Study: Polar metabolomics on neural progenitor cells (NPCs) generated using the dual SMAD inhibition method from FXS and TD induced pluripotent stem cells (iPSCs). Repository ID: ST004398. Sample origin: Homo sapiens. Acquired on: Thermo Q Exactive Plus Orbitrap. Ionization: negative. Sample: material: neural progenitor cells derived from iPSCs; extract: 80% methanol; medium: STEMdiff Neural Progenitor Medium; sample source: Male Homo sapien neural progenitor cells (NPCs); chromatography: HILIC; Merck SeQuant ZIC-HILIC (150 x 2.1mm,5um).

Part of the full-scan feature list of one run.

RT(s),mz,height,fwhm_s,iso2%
493,175.031,2.9e6,13,-
493,189.003,2.5e6,14,-
493,124.006,2.3e6,14,-
493,365.036,1.7e6,13,-
493,838.135,1.3e6,8,-
494,359.043,3.9e7,12,3
494,358.046,1.0e7,12,-
494,174.016,7.1e6,14,-
494,375.037,2.9e6,15,-
494,391.032,1.3e6,11,-
496,175.024,5.5e8,13,1
496,351.057,1.6e7,11,3
497,107.035,6.1e6,7,-
497,131.045,2.2e6,6,-
497,122.035,1.7e6,18,-
497,373.039,4.3e6,10,-
498,107.035,5.8e6,6,-
501,83.024,4.4e6,16,-
501,131.045,3.1e6,8,-
501,91.029,2.7e6,14,-
503,121.028,1.7e6,8,-
504,161.044,1.5e7,10,1
506,188.056,1.3e7,10,-
508,328.058,2.4e6,14,-
508,204.051,1.4e6,10,-
510,261.073,2.0e6,10,1
510,613.160,1.4e6,8,9
510,635.144,2.3e6,9,8
511,306.076,9.2e7,11,4
511,272.089,1.5e6,11,-
513,94.979,6.8e6,23,-
513,88.039,6.2e6,7,-
513,129.018,1.9e6,8,-
514,152.001,7.1e6,8,6
514,135.029,2.3e6,14,-
514,148.050,1.3e6,6,-
515,74.023,5.0e6,8,-
517,146.045,1.3e8,10,-
517,102.055,1.2e7,8,-
517,107.035,2.9e6,6,-
517,104.034,2.4e6,8,-
517,315.081,2.2e6,6,1
517,174.030,1.6e6,11,-
518,128.034,1.7e7,14,-
518,98.023,1.6e6,18,-
520,106.040,2.6e7,10,-
520,107.035,1.0e7,10,-
520,88.039,8.5e6,7,-
520,83.024,8.4e6,4,-
520,78.958,5.8e6,6,-
520,214.048,4.2e6,11,-
520,91.029,4.0e6,6,-
520,123.044,2.6e6,30,-
520,132.029,1.6e6,6,-
521,174.040,4.3e8,13,1
521,130.050,2.1e7,13,24
521,114.018,5.7e6,14,-
521,156.029,2.8e6,11,-
521,112.039,2.3e6,8,-
522,83.024,3.6e6,4,-
522,91.029,1.9e6,4,-
522,175.037,1.7e6,13,-
524,96.968,1.8e7,14,-
524,182.058,1.3e7,14,-
524,78.958,7.5e6,6,-
524,122.984,1.7e6,15,-
524,95.960,1.7e6,7,-
524,244.059,1.0e7,12,-
525,131.035,1.6e6,6,-
527,121.028,1.8e6,18,-
529,88.039,7.3e6,6,-
531,132.029,4.3e7,10,-
534,171.005,1.9e6,10,16
535,194.012,8.1e6,10,5
535,93.033,2.4e6,50,-
537,147.029,3.6e6,14,-
537,91.029,3.4e6,14,-
538,94.979,7.2e6,276,-
540,426.023,3.8e6,10,-
541,106.040,2.4e7,4,-
541,429.058,1.6e6,10,2
542,112.039,2.9e6,21,-
544,210.028,6.2e6,11,-
545,106.040,1.6e7,7,-
545,87.007,5.2e6,10,-
545,101.023,1.3e6,35,-
545,606.075,2.8e7,10,5
546,147.029,1.5e7,13,-
546,117.018,4.0e6,10,-
546,302.534,1.8e6,10,-
548,168.990,2.8e6,10,-
548,361.018,3.3e6,10,3
548,379.028,1.7e6,9,-
551,427.054,2.0e6,10,-
552,91.029,4.5e6,6,3
554,106.040,3.0e7,10,2
554,107.035,1.3e7,11,-
554,147.029,1.2e7,6,-
554,109.039,8.8e6,34,-
554,83.024,7.2e6,31,12
